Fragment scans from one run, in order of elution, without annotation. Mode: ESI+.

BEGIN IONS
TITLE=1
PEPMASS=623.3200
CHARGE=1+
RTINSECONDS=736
147.1171 8
148.1203 4
189.1644 3
190.1673 2
239.0466 2
244.9976 7
295.1099 4
296.1129 3
321.0294 3
322.0322 2
377.0911 6
378.0956 6
433.1546 39
434.1578 59
435.1606 11
510.1907 2
566.2526 3
623.3174 100
END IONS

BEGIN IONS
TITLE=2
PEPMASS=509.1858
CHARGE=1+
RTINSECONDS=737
223.0334 12
237.0617 4
238.1096 3
279.0901 10
396.9900 5
453.1115 100
453.7213 3
460.1212 22
491.3156 3
END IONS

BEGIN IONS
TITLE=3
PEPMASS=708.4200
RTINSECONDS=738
450.3510 13
464.3994 13
562.5377 12
577.5576 13
578.5579 42
587.3524 17
619.5451 14
620.4521 21
621.3985 38
634.5176 16
646.7263 15
648.1601 42
650.1833 22
655.1422 18
673.5602 31
690.4585 100
691.6052 72
699.4017 15
END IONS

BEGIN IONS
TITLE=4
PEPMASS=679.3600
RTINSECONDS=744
423.2655 12
435.3430 18
477.3511 14
479.2649 14
491.3887 17
493.3694 13
549.3859 46
565.3649 13
590.7264 13
591.4724 22
619.4607 43
621.5377 14
623.3309 17
633.5125 18
644.4383 13
660.5808 16
661.4740 100
662.5018 80
END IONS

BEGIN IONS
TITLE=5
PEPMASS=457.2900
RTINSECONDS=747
345.1619 35
401.2242 100
457.2867 67
END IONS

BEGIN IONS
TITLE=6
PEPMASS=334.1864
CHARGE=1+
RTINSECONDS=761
97.0981 19
99.1137 17
109.1067 16
113.1094 33
115.0396 15
138.9081 12
141.1154 12
149.1344 13
157.1413 17
167.1935 11
171.1545 20
204.2030 12
215.1895 20
271.2548 12
274.2973 18
299.2456 22
316.2597 87
317.1897 100
END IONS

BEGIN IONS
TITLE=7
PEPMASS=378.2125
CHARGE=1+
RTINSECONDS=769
97.1134 34
99.1043 52
101.0654 20
111.0685 23
113.1019 27
123.1642 21
137.1511 11
141.1531 17
155.0875 10
157.1284 44
248.1461 31
318.1549 25
320.2951 13
321.2292 11
322.1888 19
343.2421 18
360.3103 100
361.2679 99
END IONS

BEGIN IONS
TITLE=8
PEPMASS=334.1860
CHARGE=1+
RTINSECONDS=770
99.0705 29
101.0774 28
109.1228 16
113.0827 27
123.0728 17
131.0872 18
149.1425 21
157.1617 30
167.1371 12
169.2009 15
171.2091 40
186.9340 11
215.2011 36
243.2664 11
274.2298 15
299.1447 18
316.2272 76
317.1960 100
END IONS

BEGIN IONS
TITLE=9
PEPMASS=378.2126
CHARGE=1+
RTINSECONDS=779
97.0721 40
99.0763 58
101.0889 23
111.1394 17
113.1535 32
115.1440 29
123.1496 24
141.1379 25
157.0445 43
195.1377 16
248.2550 26
318.2807 28
320.2138 11
342.2796 11
343.1701 22
359.3881 16
360.2764 100
361.2316 89
END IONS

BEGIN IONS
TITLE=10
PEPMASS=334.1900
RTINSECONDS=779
97.0921 36
101.0867 32
109.1037 26
113.1087 28
115.0448 25
123.1508 14
149.1143 30
157.1219 30
167.1775 18
169.0855 25
171.1979 28
215.1626 25
271.0510 12
274.2698 16
276.2345 10
288.2998 9
316.2493 65
317.1105 100
END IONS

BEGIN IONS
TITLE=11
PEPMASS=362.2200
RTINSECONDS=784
99.0120 20
101.0666 12
111.0665 6
113.0771 11
115.1011 7
141.1489 6
157.1299 11
181.0635 7
232.1186 5
260.2578 5
270.2603 4
285.1674 9
287.2579 5
302.1461 13
303.2524 5
327.1960 11
344.2802 29
345.2041 100
END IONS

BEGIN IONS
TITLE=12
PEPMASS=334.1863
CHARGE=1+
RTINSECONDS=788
99.0785 10
101.0466 22
109.0627 10
111.1328 14
113.1416 14
115.1364 13
123.0863 12
149.1182 17
157.1735 22
167.1115 13
169.1807 25
171.0655 24
215.0850 18
274.2087 15
298.3688 11
299.1852 11
316.2612 57
317.2576 100
END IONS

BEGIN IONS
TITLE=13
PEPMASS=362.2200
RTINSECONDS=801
97.0640 15
101.0960 7
113.0113 15
115.1250 6
123.0885 9
132.1037 9
141.1606 10
157.0928 14
181.0918 5
190.9727 6
215.1563 5
243.1417 7
260.0960 5
271.2669 5
302.2455 7
327.2142 15
344.3069 56
345.1697 100
END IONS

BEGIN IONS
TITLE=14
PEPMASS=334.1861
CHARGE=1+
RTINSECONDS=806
97.1148 33
99.1209 17
101.0140 20
109.1269 16
113.1018 16
115.1257 22
123.0502 14
127.0115 14
149.0668 12
157.0518 15
167.0735 13
169.0621 27
171.1070 22
204.1786 16
215.0813 26
274.2098 17
299.2081 10
317.2621 100
END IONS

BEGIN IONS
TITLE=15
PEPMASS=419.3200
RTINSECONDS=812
85.1125 27
123.1142 5
127.1182 87
148.9796 10
261.1419 7
275.1299 100
279.1106 4
289.1475 7
293.1334 36
307.1686 4
331.3783 6
359.2346 11
361.2811 5
363.1579 6
373.1967 6
383.2726 10
401.2945 60
402.2287 19
END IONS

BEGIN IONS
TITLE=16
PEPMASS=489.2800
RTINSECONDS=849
317.1351 24
327.3548 51
328.2986 87
335.0184 9
359.2123 10
377.1798 35
401.2149 11
412.3334 9
429.2654 18
431.4578 13
443.4073 8
445.3490 8
453.5172 14
454.3794 13
470.4942 9
471.4004 100
472.2921 42
480.8948 88
END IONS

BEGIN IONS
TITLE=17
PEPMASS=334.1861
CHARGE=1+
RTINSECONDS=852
99.0468 23
101.1278 28
109.0171 16
111.1229 13
113.1521 15
115.0712 15
123.0066 14
141.0106 12
149.0527 20
157.1233 28
167.1227 15
169.0279 33
171.1086 18
215.2628 32
274.1198 17
299.2263 21
316.2488 62
317.1470 100
END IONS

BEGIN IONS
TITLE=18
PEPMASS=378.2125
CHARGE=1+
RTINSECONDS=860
99.1070 47
111.0828 23
113.0764 35
115.1084 28
123.0821 25
141.0824 27
142.1724 14
151.0757 11
157.1653 41
171.1690 13
195.1623 20
248.2260 25
318.1858 26
320.3202 18
343.2814 22
359.3336 25
360.3172 100
361.2357 98
END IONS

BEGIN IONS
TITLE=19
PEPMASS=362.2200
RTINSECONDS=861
99.1245 16
111.1206 6
113.1328 10
115.1083 6
123.1513 5
133.1395 5
139.1494 4
157.0587 16
215.2015 7
243.2983 4
260.2370 5
271.1016 4
285.2088 4
302.2606 8
303.1213 4
327.1750 13
344.3345 27
345.1906 100
END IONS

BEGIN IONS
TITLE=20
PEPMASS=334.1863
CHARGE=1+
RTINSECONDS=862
97.0897 17
99.0705 11
101.0303 21
111.0816 12
123.1372 10
149.1390 14
155.1269 8
157.1293 21
167.1574 11
169.1626 21
171.1503 25
204.2187 7
215.1730 19
271.1902 9
274.1086 11
299.3041 26
316.2679 61
317.1971 100
END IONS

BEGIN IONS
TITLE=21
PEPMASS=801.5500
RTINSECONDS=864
203.1754 6
219.1935 100
560.3134 3
727.5579 3
728.5370 8
783.6389 12
784.6182 27
END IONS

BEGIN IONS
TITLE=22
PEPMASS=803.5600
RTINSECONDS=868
118.1148 4
138.8612 4
175.1010 5
184.0738 16
203.1410 8
218.1761 4
219.1746 100
220.1780 79
221.1816 17
239.0611 4
294.9450 5
379.8728 4
387.4616 4
432.4040 4
438.0436 4
511.9109 4
548.8253 4
771.8824 4
END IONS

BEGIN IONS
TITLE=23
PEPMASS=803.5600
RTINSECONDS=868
203.1483 5
204.2045 4
219.1870 100
220.1753 79
221.1860 16
560.4288 2
561.3466 3
562.4262 3
617.5810 2
729.5167 5
730.5743 15
784.1563 3
784.7888 4
785.7710 25
786.6212 60
END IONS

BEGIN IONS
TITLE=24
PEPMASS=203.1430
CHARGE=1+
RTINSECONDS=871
83.0851 6
109.0693 14
133.1619 22
143.1017 89
145.1646 25
147.1561 27
159.1094 23
161.1823 100
162.0170 48
173.1790 5
175.1980 64
185.1625 69
193.1112 7
END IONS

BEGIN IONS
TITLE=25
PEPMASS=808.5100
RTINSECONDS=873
241.2435 6
370.2393 35
371.2006 25
372.1874 3
588.4708 41
589.4224 100
590.4050 18
END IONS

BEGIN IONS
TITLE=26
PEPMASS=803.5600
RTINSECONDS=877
100.0452 3
138.9372 3
150.1053 3
184.0736 26
185.0751 3
219.1746 100
220.1779 86
221.1815 16
297.7581 4
314.2512 3
336.0895 3
414.2563 3
751.6989 3
END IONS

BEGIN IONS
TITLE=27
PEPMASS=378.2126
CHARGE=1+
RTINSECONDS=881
97.0784 24
109.0803 17
113.1388 30
115.0772 28
123.1285 18
141.1342 14
142.1036 8
157.0835 45
195.2408 9
248.2911 20
290.3494 10
318.1544 28
320.3664 7
332.3080 7
342.4053 9
343.2848 19
360.3642 100
361.1953 81
END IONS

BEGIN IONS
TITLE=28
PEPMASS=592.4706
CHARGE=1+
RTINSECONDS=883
215.0739 8
401.0117 8
461.3728 7
462.2499 18
515.1456 8
517.2803 7
532.3373 19
533.3077 11
534.4805 10
535.2688 14
536.3370 25
556.4207 8
557.3659 30
573.6701 21
574.6164 100
575.3506 95
583.9461 29
586.5470 8
END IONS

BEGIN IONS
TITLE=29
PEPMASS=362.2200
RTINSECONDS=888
99.1020 14
101.0845 11
113.1454 13
115.1531 6
157.1768 12
181.1673 4
215.2154 6
243.0963 10
257.2614 5
260.2200 5
287.3285 5
302.3707 6
317.2221 5
326.2298 4
327.2765 16
343.7534 6
344.3663 34
345.2073 100
END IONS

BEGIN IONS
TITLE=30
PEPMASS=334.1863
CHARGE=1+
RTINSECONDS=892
99.0734 14
109.1359 15
111.1310 11
113.0405 17
115.0823 16
125.1246 8
143.1171 10
157.0647 20
167.1989 10
169.1272 16
171.1991 23
204.1680 8
215.1329 23
257.1284 9
274.2875 10
299.2448 19
316.2810 60
317.1672 100
END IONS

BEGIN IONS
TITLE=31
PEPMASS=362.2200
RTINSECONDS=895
95.0776 5
97.1317 11
99.1320 19
111.0414 9
113.1217 15
115.0917 11
132.1311 6
137.1096 5
151.1752 6
157.1402 10
232.1498 5
243.2086 7
259.1632 6
302.0702 14
327.1772 15
343.3495 6
344.2936 41
345.1483 100
END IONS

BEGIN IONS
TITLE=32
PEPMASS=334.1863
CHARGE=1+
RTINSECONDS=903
97.1030 17
101.1256 23
111.0707 13
113.1245 22
115.1123 19
123.1526 16
131.1022 11
149.1912 14
157.1606 15
167.1389 11
169.0997 17
171.1263 27
215.2465 22
257.1709 13
274.2648 11
299.2485 16
316.3093 63
317.2028 100
END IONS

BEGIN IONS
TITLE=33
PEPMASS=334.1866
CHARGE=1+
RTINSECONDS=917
97.1214 26
101.0448 18
109.1442 18
115.1573 17
123.1355 8
131.1277 10
149.1631 16
167.1688 11
169.0911 18
171.1616 13
215.1634 16
229.1852 7
257.1928 8
289.3018 7
298.3120 9
299.2663 12
316.2806 61
317.2522 100
END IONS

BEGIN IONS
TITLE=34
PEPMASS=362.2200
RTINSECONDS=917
97.1018 13
99.1146 15
101.0328 10
111.0518 8
113.0428 15
123.1403 7
132.1484 9
157.1272 12
215.1330 5
232.1711 5
243.2275 5
259.1505 6
270.2194 6
302.3031 9
305.1487 5
327.2368 17
344.3288 38
345.2178 100
END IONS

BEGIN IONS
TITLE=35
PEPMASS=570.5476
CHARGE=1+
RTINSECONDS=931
135.1020 7
137.1134 5
149.1114 5
225.2146 46
254.2884 18
271.3231 6
272.3032 100
311.2729 5
328.3908 18
552.4295 10
553.4150 48
END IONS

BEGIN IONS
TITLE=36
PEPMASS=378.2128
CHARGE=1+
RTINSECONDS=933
97.1189 19
99.0577 34
101.1172 21
111.0948 13
113.1298 22
115.0878 33
123.0527 22
141.0211 24
157.1054 39
159.0862 16
195.1980 10
248.1415 24
318.1870 18
342.3709 12
343.2446 19
359.3418 20
360.2480 100
361.2279 78
END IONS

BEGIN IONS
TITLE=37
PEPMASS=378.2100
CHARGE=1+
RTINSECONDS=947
99.0829 39
111.0037 23
113.0735 23
115.1543 37
123.1469 10
139.1155 10
141.1364 27
142.1513 10
157.1404 32
195.1660 10
248.1766 18
290.1636 11
318.2548 23
342.4250 15
343.1999 15
360.3246 100
361.1949 96
369.3113 16
END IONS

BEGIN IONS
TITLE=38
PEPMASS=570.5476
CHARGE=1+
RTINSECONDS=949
135.1213 8
225.2091 45
254.2992 18
271.3168 6
272.3163 100
328.3486 17
513.3553 6
514.2935 39
553.4531 20
END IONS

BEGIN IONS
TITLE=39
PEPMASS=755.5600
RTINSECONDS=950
184.0738 100
185.0774 12
225.2219 3
272.2970 4
299.2589 2
346.3341 3
359.3295 3
570.5483 97
END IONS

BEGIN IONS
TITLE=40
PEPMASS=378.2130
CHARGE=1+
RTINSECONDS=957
95.0693 19
97.0485 44
99.1084 88
101.0299 33
111.0879 29
113.0257 41
115.0583 63
123.1189 25
141.1538 25
157.1086 63
231.0862 20
248.1945 36
318.2455 56
320.3209 17
343.2373 27
349.3340 51
360.3253 98
361.2785 100
END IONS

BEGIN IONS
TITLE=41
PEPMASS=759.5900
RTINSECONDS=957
149.0447 6
184.0735 100
185.0763 12
225.0449 6
281.0508 11
282.0508 5
299.0631 8
356.0684 6
415.0432 7
416.0406 7
474.4725 7
488.3117 5
502.3325 11
524.3127 11
639.4442 9
640.4381 9
699.4656 16
700.4664 21
END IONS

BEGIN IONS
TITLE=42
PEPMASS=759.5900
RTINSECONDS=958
184.1480 26
281.1339 24
282.1146 25
429.1685 21
430.1369 23
502.3527 24
503.1983 27
504.1545 60
618.7643 24
619.7393 36
629.4360 38
699.6116 59
700.5699 100
701.5349 25
729.5722 23
730.3078 38
741.5440 88
742.6500 28
END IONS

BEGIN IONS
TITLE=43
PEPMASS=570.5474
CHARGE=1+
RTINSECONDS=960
135.1169 7
225.2558 41
272.3181 100
328.3813 18
496.5870 13
553.4951 7
END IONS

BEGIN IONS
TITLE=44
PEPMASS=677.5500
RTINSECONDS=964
184.0703 100
185.0303 31
186.0657 11
658.6368 4
659.5573 10
END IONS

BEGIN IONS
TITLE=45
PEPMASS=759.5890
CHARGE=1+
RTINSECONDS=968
123.0424 10
138.1012 5
149.0450 11
162.9560 11
181.0838 9
184.0737 100
185.0786 6
195.0996 9
210.0886 5
221.0843 6
237.1079 5
281.0521 16
299.0632 12
317.1859 6
341.0216 5
360.0261 7
415.0342 5
757.0538 5
END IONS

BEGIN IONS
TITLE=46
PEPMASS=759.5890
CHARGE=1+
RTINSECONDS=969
184.1064 6
281.1223 10
282.1142 9
283.1114 6
430.1482 8
503.1768 8
504.1161 15
618.5564 6
629.3752 17
635.4721 29
671.4908 6
699.5875 18
700.5002 9
701.4182 9
724.5837 7
741.5989 32
742.5425 12
759.5851 100
END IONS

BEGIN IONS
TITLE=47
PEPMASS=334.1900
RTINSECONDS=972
94.0042 8
95.0077 9
97.0645 45
99.0440 43
101.0596 18
109.0643 16
113.0597 26
115.0752 32
123.0803 11
131.0705 24
169.0864 25
178.8065 10
215.1280 100
215.8727 9
261.7525 9
302.1560 9
316.1879 16
316.2239 12
END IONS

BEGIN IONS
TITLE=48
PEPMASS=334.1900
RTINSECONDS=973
97.1288 18
99.1123 13
101.0337 22
109.1311 13
113.0865 18
115.0725 14
123.1041 16
131.1566 12
149.1133 13
157.0940 15
169.0366 18
171.0727 19
215.2545 20
257.2361 8
274.2412 20
299.1682 13
316.2593 69
317.1525 100
END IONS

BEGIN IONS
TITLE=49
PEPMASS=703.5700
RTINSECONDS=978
184.0437 100
185.0452 23
186.0556 7
684.5968 10
685.6188 9
END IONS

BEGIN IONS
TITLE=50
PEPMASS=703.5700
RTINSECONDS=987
184.1011 100
185.0845 24
186.0891 9
684.7121 6
685.6987 10
END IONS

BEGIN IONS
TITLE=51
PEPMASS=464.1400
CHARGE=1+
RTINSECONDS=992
445.5024 6
447.0852 100
END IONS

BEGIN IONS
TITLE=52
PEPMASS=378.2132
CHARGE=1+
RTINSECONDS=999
97.1003 24
99.0487 44
101.1180 15
113.0854 22
115.0776 21
123.0145 19
137.1593 12
141.1314 18
157.0862 36
195.2390 14
248.1714 26
318.2267 21
319.1964 9
320.2513 10
343.2142 11
360.3552 100
361.2051 71
369.3542 26
END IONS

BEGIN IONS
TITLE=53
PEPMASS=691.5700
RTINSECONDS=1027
184.0737 100
185.0773 26
186.0780 11
END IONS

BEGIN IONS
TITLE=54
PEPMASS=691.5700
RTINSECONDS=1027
184.0641 100
185.0639 27
186.0764 11
592.6864 3
593.7234 3
672.6292 5
673.6579 12
691.5782 5
END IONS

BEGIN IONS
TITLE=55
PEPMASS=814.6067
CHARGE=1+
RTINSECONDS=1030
95.0854 2
146.9820 37
184.0736 13
513.2383 5
609.4886 20
629.5421 2
631.4701 100
755.4632 12
END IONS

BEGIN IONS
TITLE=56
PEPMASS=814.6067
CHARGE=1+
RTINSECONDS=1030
627.6786 3
628.6920 4
629.6641 19
631.5582 11
755.5786 100
756.6561 24
END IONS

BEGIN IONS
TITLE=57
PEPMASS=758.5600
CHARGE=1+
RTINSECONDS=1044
184.0777 100
185.0399 21
186.0570 5
END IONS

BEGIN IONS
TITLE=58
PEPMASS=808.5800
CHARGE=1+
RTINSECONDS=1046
184.0668 100
185.0029 17
186.0991 3
END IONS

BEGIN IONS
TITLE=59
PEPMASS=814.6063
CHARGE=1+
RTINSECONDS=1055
502.3508 9
503.3795 3
504.3691 4
524.3776 3
544.3209 3
627.5782 11
628.6115 18
629.6132 100
662.3494 2
672.7295 10
673.7341 27
674.6513 3
754.6013 4
755.6216 6
756.5994 93
784.5063 2
END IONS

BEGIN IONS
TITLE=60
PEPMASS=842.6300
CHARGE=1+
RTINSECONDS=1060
464.4562 4
502.5394 7
600.4124 8
657.6218 3
659.6096 4
756.6860 2
771.6138 2
782.7243 6
783.7518 28
784.7946 35
804.6951 100
805.6985 29
806.6723 3
807.7273 3
824.7263 5
825.7303 6
828.7718 5
834.0291 2
END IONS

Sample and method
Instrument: LTQ Velos ETD
Run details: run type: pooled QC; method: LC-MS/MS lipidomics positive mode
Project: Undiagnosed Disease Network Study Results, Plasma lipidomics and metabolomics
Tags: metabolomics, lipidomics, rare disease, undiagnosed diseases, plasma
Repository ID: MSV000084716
